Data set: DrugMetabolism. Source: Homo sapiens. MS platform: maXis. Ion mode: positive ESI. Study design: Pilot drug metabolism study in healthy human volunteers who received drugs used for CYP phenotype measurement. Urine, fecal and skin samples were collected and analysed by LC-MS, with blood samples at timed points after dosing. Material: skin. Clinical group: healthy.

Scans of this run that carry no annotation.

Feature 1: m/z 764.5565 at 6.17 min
strong (>30%): 108.0840 117.0879 137.1050 166.1245 175.1310 204.1515 233.1741 262.1941 291.2152
medium (5-30%): 99.0754 115.0724 157.1199 195.1523 349.2593

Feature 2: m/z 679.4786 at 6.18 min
strong (>30%): 337.1048 365.1372
medium (5-30%): 186.1232 338.1074 366.1405 447.2871 603.4455 677.4970
weak (<5%): 244.1670 248.1615 261.1066 267.1776 351.2314 367.1377

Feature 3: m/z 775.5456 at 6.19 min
strong (>30%): 99.0771 117.0870 157.1190 175.1312 186.1261 215.1438 244.1660 273.1869 302.2096 389.2524 447.2906 505.3351 563.3778 621.4158

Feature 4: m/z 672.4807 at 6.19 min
strong (>30%): 81.0261 99.0766 108.0835 115.0728 117.0878 137.1037 157.1204 166.1249 175.1310 186.1213 195.1498 195.8032 215.1448 233.1745

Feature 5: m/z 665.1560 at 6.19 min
strong (>30%): 87.0387 99.0771 108.0821 117.0876 137.1038 166.1273 175.1315 233.1755 291.2177
medium (5-30%): 115.0710 176.1344 195.1495 204.1518 663.5408

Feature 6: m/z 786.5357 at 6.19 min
strong (>30%): 786.5388
medium (5-30%): 783.5858 783.8760 784.2092 784.5373 784.5796
weak (<5%): 157.1203 175.1323 244.1654 365.1332 679.4577 691.5027 783.5413 784.0542

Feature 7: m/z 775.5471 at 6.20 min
strong (>30%): 117.0879 157.1021 175.1307 186.1227 215.1439 233.1719 244.1673 273.1859 302.2068 389.2513 447.2929 505.3334 621.4146 679.4619

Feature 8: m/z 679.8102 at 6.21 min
strong (>30%): 337.1040 365.1353
medium (5-30%): 115.0756 117.0869 175.1302 244.1680 247.8290 338.1091 366.1402 367.1400 380.2486 467.3086 496.3297 603.4427

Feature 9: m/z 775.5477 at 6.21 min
strong (>30%): 115.0732 117.0875 175.1297 186.1229 215.1461 233.1750 244.1660 273.1872 302.2036 389.2497 447.2940 505.3347 563.3762 621.4214

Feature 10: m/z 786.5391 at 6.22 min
strong (>30%): 786.5400
medium (5-30%): 784.0572
weak (<5%): 115.0699 175.1315 186.1249 365.1387 389.2542 622.4150 691.4952 783.5501 783.5886 783.8754 784.1983 784.5500

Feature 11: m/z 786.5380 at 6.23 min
strong (>30%): 786.5395
medium (5-30%): 783.5370 783.8707 784.5529
weak (<5%): 99.0766 117.0886 175.1318 186.1213 215.1431 273.1857 679.4559 784.0621 784.2078 785.0210

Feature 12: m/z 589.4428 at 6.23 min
strong (>30%): 115.1082 117.0878 173.1534 175.1322
medium (5-30%): 101.0926 115.0733 118.0917 135.0979 176.1380 233.1758 291.2220 310.3195 558.0247 586.0500

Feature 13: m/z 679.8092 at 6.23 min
strong (>30%): 337.1065 365.1355 366.1398
medium (5-30%): 117.0867 175.1325 186.1241 215.1494 247.8300 273.1848 338.1073 409.2640 438.2854 447.2907 603.4436

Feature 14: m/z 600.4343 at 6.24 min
strong (>30%): 81.0266 115.1083 117.0876 173.1526 185.1349 214.1544 231.1951 243.1753 272.1970
medium (5-30%): 175.1305 233.1717 289.2327 371.2410 429.2827

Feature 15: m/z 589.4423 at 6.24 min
strong (>30%): 115.1089 117.0879 173.1496 175.1325
medium (5-30%): 87.0398 101.0923 115.0725 118.0904 174.1510 176.1344 233.1746 291.2151 349.2539 589.4501

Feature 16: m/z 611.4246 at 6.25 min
strong (>30%): 611.4232
medium (5-30%): 423.3605 424.3705
weak (<5%): 117.0873 185.1303 214.1528 243.1722 337.1042 423.3162 425.3690 487.3319 608.9485 609.4645 609.5125

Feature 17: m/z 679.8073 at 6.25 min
strong (>30%): 337.1044 365.1360
medium (5-30%): 99.0757 175.1324 186.1221 215.1418 247.8305 273.1854 302.2063 313.2003 338.1119 366.1396 380.2466 409.2725

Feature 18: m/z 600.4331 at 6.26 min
strong (>30%): 81.0265 115.1090 117.0882 173.1519 185.1341 214.1544 231.1951 243.1777
medium (5-30%): 174.1534 175.1320 233.1727 272.1957 301.2196 429.2888

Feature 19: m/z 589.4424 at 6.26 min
strong (>30%): 115.1089 117.0879 173.1526 175.1320 233.1745
medium (5-30%): 99.0778 115.0711 118.0907 176.1326 231.1950 234.1759 291.2157
weak (<5%): 101.0923 174.1464

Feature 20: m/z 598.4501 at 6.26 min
strong (>30%): 81.0272 115.1080 117.0876 173.1513 185.1333 214.1551 231.1949
medium (5-30%): 101.0929 174.1566 175.1333 233.1757 243.1772 369.2605 429.2846

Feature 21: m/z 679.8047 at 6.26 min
strong (>30%): 337.1046 365.1364
medium (5-30%): 175.1330 186.1225 247.8275 267.1766 338.1064 366.1394 367.1418 389.2596 438.2849 447.3000 467.3107 467.8122

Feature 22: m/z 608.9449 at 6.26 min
strong (>30%): 115.1081 117.0895 173.1530 214.1556 231.1992 243.1786 272.1970 301.2159 423.3607 425.3772 605.4409
medium (5-30%): 175.1307 185.1329 424.3690

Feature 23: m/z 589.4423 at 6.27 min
strong (>30%): 115.1082 117.0881 173.1518 175.1314 233.1754
medium (5-30%): 99.0763 101.0953 115.0731 118.0917 174.1546 291.2166
weak (<5%): 116.1143 176.1383 234.1805

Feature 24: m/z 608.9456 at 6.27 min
strong (>30%): 101.0913 108.0821 115.1074 117.0863 166.1267 173.1511 185.1315 214.1542 243.1755 272.1953 272.6976 301.7227 604.1030 608.9497

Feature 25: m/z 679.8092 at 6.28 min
strong (>30%): 337.1041 365.1363
medium (5-30%): 117.0888 186.1232 247.8276 248.1622 306.2067 338.1087 366.1416 409.2648 438.2897 447.2921 467.3090 496.3344

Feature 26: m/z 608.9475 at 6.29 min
strong (>30%): 115.1084 117.0872 173.1516 174.1601 185.1327 214.1555 243.1765 272.1935 423.3677 605.4324 608.9522
medium (5-30%): 185.1663 301.7188 600.4343

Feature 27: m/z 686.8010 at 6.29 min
strong (>30%): 686.8028
medium (5-30%): 108.0817 115.0703 117.0867 137.1048 166.1259 175.1324 186.1249 233.1742 261.1385 273.1891 328.1802 505.3391
weak (<5%): 247.8314

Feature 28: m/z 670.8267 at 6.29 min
strong (>30%): 108.0825 117.0880 137.1048 157.1186 166.1257 175.1312 186.1223 195.1476 195.8052 215.1485 233.1736 389.2508 505.3341 563.3796

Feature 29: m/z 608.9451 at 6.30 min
strong (>30%): 117.0877 185.1315 214.1547 243.1747 301.2204 311.2261 423.3554 429.2990 554.8712 600.9327 606.4078 608.9460
medium (5-30%): 115.1043 173.1779

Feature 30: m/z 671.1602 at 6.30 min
strong (>30%): 99.0766 108.0830 117.0888 137.1036 166.1265 175.1317 186.1228 195.1487 195.8051 215.1480 233.1761 291.2174 447.2907 563.3766

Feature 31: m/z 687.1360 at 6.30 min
strong (>30%): 685.4380 687.1337
medium (5-30%): 87.0406 99.0779 115.0712 117.0894 137.1038 175.1316 232.1113 233.1733 291.2197 409.2698 447.2891 685.5226

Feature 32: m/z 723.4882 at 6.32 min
strong (>30%): 117.0889 175.1312 551.3281 607.3887 663.4566 664.4563
medium (5-30%): 87.0384 108.0819 137.1061 233.1753 495.2666 552.3391 608.3911 685.4375

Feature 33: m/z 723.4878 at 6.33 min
strong (>30%): 551.3306 607.3918 663.4528 664.4562
medium (5-30%): 117.0871 166.1285 175.1310 233.1739 439.2011 495.2672 552.3353 608.3913 665.4617 685.4399

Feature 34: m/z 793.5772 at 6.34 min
strong (>30%): 99.0773 108.0815 115.0718 117.0877 137.1052 166.1270 175.1323 195.1483 204.1541 233.1737 291.2167
medium (5-30%): 101.0921 157.1200 262.1982

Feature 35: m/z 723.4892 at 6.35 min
strong (>30%): 607.3912 663.4546 664.4576
medium (5-30%): 117.0872 137.1046 175.1306 233.1763 439.1988 495.2654 551.3281 552.3327 608.3959 665.4611 685.4340

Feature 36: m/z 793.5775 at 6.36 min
strong (>30%): 108.0829 115.0716 117.0888 137.1039 166.1270 175.1320 233.1757 262.1964 291.2165
medium (5-30%): 99.0759 157.1208 204.1519 425.3146 483.3522

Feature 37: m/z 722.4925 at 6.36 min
strong (>30%): 607.3912 663.4533 664.4594
medium (5-30%): 108.0817 117.0879 175.1328 233.1759 439.2052 495.2651 551.3292 552.3308 608.3940 665.4531 685.4357

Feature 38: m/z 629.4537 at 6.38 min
strong (>30%): 81.0273 115.1097 173.1516 185.1347 214.1561 231.1949 243.1781 272.1987 291.2130
medium (5-30%): 175.1315 233.1655 311.2172 429.2939 619.4343

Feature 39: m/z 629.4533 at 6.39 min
strong (>30%): 115.1083 117.0872 173.1520 185.1321 214.1546 243.1765 272.1978
medium (5-30%): 81.0268 108.0838 174.1534 231.1928 233.1749 429.2842 627.4926

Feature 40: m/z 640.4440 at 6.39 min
strong (>30%): 640.4470
medium (5-30%): 637.5303
weak (<5%): 115.1140 169.1215 173.1517 243.1722 272.2033 325.1976 337.1067 411.3641 429.3139 637.9688 638.4663 638.5258

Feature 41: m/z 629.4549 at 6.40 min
strong (>30%): 115.1090 117.0872 173.1524 185.1327 214.1546 243.1754
medium (5-30%): 81.0260 175.1319 231.1953 233.1762 272.1957 289.2350 347.2775 369.2689

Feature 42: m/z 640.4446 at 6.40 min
strong (>30%): 640.4449
medium (5-30%): 115.1090
weak (<5%): 173.1509 185.1342 214.1575 231.1976 243.1747 272.2009 325.1953 411.3689 637.5262 637.9652 638.4632 638.5283

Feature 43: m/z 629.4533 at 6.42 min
strong (>30%): 81.0269 115.1090 173.1522 185.1336 214.1532 231.1955 243.1757
medium (5-30%): 117.0869 174.1526 175.1312 233.1739 272.1954 371.2418 429.2786

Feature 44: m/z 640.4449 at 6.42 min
strong (>30%): 640.4446
weak (<5%): 115.1092 117.0881 173.1515 185.1311 214.1523 231.1955 272.1962 289.2372 301.2155 325.1974 637.5473 637.9716 638.4677

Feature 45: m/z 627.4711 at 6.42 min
strong (>30%): 81.0274 115.1075 117.0879 173.1522 185.1324 214.1547 243.1748 624.0320
medium (5-30%): 175.1325 231.1967 233.1734 301.2177 429.2848 625.0367

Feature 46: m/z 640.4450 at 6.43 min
strong (>30%): 640.4456
weak (<5%): 115.1097 173.1524 185.1318 214.1553 243.1740 272.1969 301.2127 325.1973 330.2333 337.1085 637.9683 638.4667 638.5346

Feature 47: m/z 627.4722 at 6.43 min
strong (>30%): 81.0264 115.1080 173.1525 185.1325 214.1536 624.0317
medium (5-30%): 117.0887 175.1333 231.1959 243.1760 272.1949 301.2144 371.2440 625.0398

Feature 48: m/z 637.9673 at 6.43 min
strong (>30%): 115.1088 173.1528 185.1310 214.1533 272.2044 337.1080 629.9504 635.4718 635.5193 637.9645
medium (5-30%): 243.1749 325.2012 617.4653 629.4503

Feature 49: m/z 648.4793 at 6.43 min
strong (>30%): 337.1049
medium (5-30%): 115.1071 117.0869 173.1527 175.1308 233.1748 338.1065
weak (<5%): 97.0975 270.2544 290.2278 291.2126 587.3002 646.4216 646.9318

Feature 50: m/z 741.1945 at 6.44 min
strong (>30%): 175.1324 239.0961 299.0598 355.0708 359.0293 429.0891 503.1051
medium (5-30%): 117.0898 225.0455 300.0632 356.0761 360.0242 415.0412 504.1026

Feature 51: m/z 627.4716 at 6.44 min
strong (>30%): 81.0269 115.1083 117.0878 173.1529 185.1333 214.1551 243.1758 624.0339
medium (5-30%): 174.1540 175.1309 231.1961 233.1760 371.2382 625.0354

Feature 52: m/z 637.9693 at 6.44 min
strong (>30%): 115.1088 173.1526 214.1533 301.2181 635.5196 637.9700
medium (5-30%): 81.0256 101.0942 175.1321 243.1741 272.1929 273.1931 337.1057 635.4755

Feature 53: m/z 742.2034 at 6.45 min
strong (>30%): 99.0748 108.0836 117.0891 175.1308 239.0924 262.2558 299.0613 503.1092 544.5073 562.5176 563.5278 724.5720 725.5737 739.5843

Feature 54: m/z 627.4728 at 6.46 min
strong (>30%): 81.0267 115.1087 117.0881 173.1525 185.1332 214.1536 231.1938 243.1764 624.0337
medium (5-30%): 174.1575 175.1334 233.1737 272.1972 429.2841

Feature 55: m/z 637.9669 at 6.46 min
strong (>30%): 115.1094 173.1539 185.1325 214.1557 243.1739 337.1061 635.4788 635.5209 636.4479 637.9708
medium (5-30%): 272.1949 272.7044 291.2138 573.9160

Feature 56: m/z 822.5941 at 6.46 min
strong (>30%): 108.0794 117.0869 137.1054 175.1317 233.1740 262.1960 291.2165 820.9165
medium (5-30%): 157.1201 159.1356 173.1122 320.2385 337.1062 349.2632

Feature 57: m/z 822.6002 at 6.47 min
strong (>30%): 99.0769 108.0825 117.0880 137.1022 157.1214 166.1234 175.1315 204.1538 233.1759 262.1967 291.2118 820.5792
medium (5-30%): 101.0936 115.0741

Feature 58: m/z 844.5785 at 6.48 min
strong (>30%): 844.5786
medium (5-30%): 175.1402 274.1853 682.6184 842.1083 842.5556 842.5970 843.0552
weak (<5%): 192.1469 201.1521 215.1530 291.2174 804.3907 841.6788

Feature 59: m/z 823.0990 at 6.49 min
strong (>30%): 99.0767 108.0827 115.0722 117.0882 137.1052 157.1212 175.1333 204.1536 233.1732 262.1964 291.2175
medium (5-30%): 101.0916 195.1479 320.2357

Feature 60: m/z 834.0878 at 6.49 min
strong (>30%): 117.0899 175.1333 185.1107 186.1247 215.1452 233.1730 244.1675 273.1884 302.2051 389.2525 447.2940 563.3724 679.4639 737.4990

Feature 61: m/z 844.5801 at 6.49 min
strong (>30%): 844.5798
medium (5-30%): 175.1316 365.1412 841.5627 842.6175
weak (<5%): 99.0762 389.2700 505.3358 679.4834 737.5025 840.6565 841.6073 842.1186 842.2322

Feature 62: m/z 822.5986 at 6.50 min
strong (>30%): 108.0824 117.0879 137.1042 175.1311 204.1544 233.1737 262.1971 291.2157
medium (5-30%): 87.0406 99.0765 101.0928 115.0736 166.1250 195.1471

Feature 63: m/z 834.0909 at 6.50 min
strong (>30%): 101.0923 115.0717 117.0894 157.1201 175.1313 186.1237 244.1659 273.1846 302.2089 331.2221 505.3358 621.4163 737.4982 831.6163

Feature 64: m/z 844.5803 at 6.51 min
strong (>30%): 844.5807
medium (5-30%): 842.6020
weak (<5%): 117.0880 157.1180 175.1294 186.1215 244.1646 273.1906 447.2938 505.3185 680.4622 841.5972 842.1039 843.0508

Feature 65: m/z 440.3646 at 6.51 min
strong (>30%): 255.2103 367.3336 440.3671
medium (5-30%): 130.0942 136.1159 165.1274 239.1677 245.1640 256.2155 284.2512 337.3061 368.3411 407.3273 425.3388

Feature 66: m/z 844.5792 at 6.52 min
strong (>30%): 844.5792
medium (5-30%): 842.5972
weak (<5%): 87.0405 99.0766 117.0877 215.1448 233.1783 302.2066 389.2468 447.2927 563.3771 679.4458 841.0815 842.0987

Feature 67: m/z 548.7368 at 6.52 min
strong (>30%): 108.0821 117.0895 137.1068 175.1305
medium (5-30%): 81.0611 87.0393 157.1269 159.1316 204.1561 233.1716 234.1820 262.1918 349.2603 482.9829

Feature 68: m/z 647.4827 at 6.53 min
strong (>30%): 337.1050
medium (5-30%): 115.0724 115.1094 117.0900 173.1518 175.1291 233.1746 338.1072
weak (<5%): 99.0760 118.0919 174.1441 176.1349 234.1802 291.2146

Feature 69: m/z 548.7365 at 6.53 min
strong (>30%): 99.0765 108.0822 115.0733 117.0888 166.1258 175.1309
medium (5-30%): 87.0395 118.0919 137.1036 157.1217 233.1750 291.2209 309.2356 367.2707

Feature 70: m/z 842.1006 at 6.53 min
strong (>30%): 115.0716 117.0907 157.1205 215.1380 291.2124 331.2311 447.2927 505.3300 621.4159 679.4467 737.4966 839.6642 842.1072
medium (5-30%): 99.0745

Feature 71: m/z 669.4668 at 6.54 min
strong (>30%): 669.4660
medium (5-30%): 101.0917 108.0830 115.0729 117.0886 137.1051 166.1262 175.1327 215.1428 233.1767 279.1918 291.2179 447.2878 666.9874

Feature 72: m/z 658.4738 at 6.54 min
strong (>30%): 81.0271 115.1082 117.0876 173.1521 175.1317 185.1337 214.1557 243.1763
medium (5-30%): 207.1425 231.1969 272.1968 347.2853 488.3257 543.3920

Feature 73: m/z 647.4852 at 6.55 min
strong (>30%): 337.1041
medium (5-30%): 115.1086 117.0873 173.1509 175.1294 233.1750 338.1066
weak (<5%): 108.0822 116.1130 118.0882 137.1051 203.1620 233.1378 349.2587

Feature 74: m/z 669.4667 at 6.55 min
strong (>30%): 669.4647
medium (5-30%): 108.0821 115.0731 117.0892 137.1056 157.1212 166.1258 175.1304 233.1702 666.9827 667.5486
weak (<5%): 195.1469 447.2897 666.5319

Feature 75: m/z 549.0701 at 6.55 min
strong (>30%): 108.0835 117.0893 137.1035 175.1315
medium (5-30%): 87.0437 99.0744 101.0939 115.0715 157.1199 166.1312 233.1721 298.3422 305.1455 337.1096

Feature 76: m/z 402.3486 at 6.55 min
strong (>30%): 402.3490
medium (5-30%): 137.0569 138.0699 163.0760 177.0884 353.6814 367.9934 400.3126
weak (<5%): 237.1468 241.0567 327.9744 329.9582 357.9977 378.9929

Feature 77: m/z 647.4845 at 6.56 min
strong (>30%): 115.1094 117.0879 173.1524 175.1301 337.1048
medium (5-30%): 101.0906 115.0737 118.0914 233.1756 291.2202 338.1065
weak (<5%): 99.0777 174.1523 292.2187

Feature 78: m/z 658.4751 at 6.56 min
strong (>30%): 81.0265 115.1084 117.0880 173.1513 185.1307 214.1547 231.1956 233.1726 243.1752
medium (5-30%): 101.0928 174.1506 175.1322 272.1989 551.3309

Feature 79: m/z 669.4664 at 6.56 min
strong (>30%): 669.4648
medium (5-30%): 117.0881 175.1299
weak (<5%): 108.0824 137.1031 173.1491 195.1480 195.8078 233.1760 325.1935 563.3666 666.9874 667.4823 667.5222

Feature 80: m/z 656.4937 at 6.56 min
strong (>30%): 81.0262 115.1095 173.1519 185.1345 214.1541 231.1949
medium (5-30%): 101.0923 117.0897 175.1317 243.1762 272.1925 338.1098 339.1107 369.2603

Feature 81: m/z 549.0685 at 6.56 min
strong (>30%): 99.0770 108.0827 115.0712 117.0877 137.1056 175.1331 337.1046
medium (5-30%): 157.1193 233.1696 262.2575 289.1952 291.2166 292.2234 425.2961

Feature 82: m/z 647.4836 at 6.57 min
strong (>30%): 115.1087 117.0880 173.1524 175.1318 337.1051
medium (5-30%): 101.0917 115.0728 118.0911 174.1473 176.1356 203.1585 233.1743 291.2115 338.1105

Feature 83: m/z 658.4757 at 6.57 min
strong (>30%): 115.1089 117.0880 173.1523 185.1327 214.1553 243.1758
medium (5-30%): 81.0276 175.1331 231.1965 233.1722 369.2610 371.2424 429.2853 487.3297

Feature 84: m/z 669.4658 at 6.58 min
strong (>30%): 669.4648
weak (<5%): 108.0830 117.0878 173.1472 175.1280 185.1359 214.1547 233.1723 243.1760 244.1714 272.1939 666.9828 667.4895 667.5410

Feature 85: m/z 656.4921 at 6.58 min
strong (>30%): 81.0266 115.1086 117.0886 173.1519 185.1328 214.1548 231.1938 243.1760 272.1966
medium (5-30%): 175.1301 289.2392 301.2173 338.1069 371.2370

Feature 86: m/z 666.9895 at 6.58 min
strong (>30%): 87.0405 108.0825 115.1096 117.0882 137.1035 157.1163 173.1532 175.1305 214.1542 233.1754 663.4544 666.9953
medium (5-30%): 291.2135 665.4533

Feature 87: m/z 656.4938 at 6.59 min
strong (>30%): 81.0266 115.1089 173.1519 185.1326 214.1537 243.1762
medium (5-30%): 117.0875 175.1329 231.1959 233.1738 272.1960 301.2189 347.2830 429.2793

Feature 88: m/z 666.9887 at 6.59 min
strong (>30%): 108.0821 117.0890 137.1052 166.1254 173.1512 175.1318 666.9935
medium (5-30%): 99.0771 118.0882 214.1552 233.1746 272.1984 495.2649 551.3228

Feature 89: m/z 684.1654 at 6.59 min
strong (>30%): 108.0830 117.0880 175.1314 233.1727 366.1397
medium (5-30%): 99.0769 115.0736 137.1039 157.1229 166.1262 176.1326 204.1590 291.2136 425.3048

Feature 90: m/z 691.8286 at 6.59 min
strong (>30%): 108.0821 115.0732 117.0884 137.1030 157.1208 166.1287 173.1511 175.1316 195.1478 215.1501 233.1765 262.1958 273.1919 291.2140

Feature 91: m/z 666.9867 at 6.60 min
strong (>30%): 87.0393 108.0844 115.1091 117.0879 166.1280 175.1329 214.1529 233.1736 663.4560 666.9857
medium (5-30%): 81.0262 137.1023 551.3322 664.4598
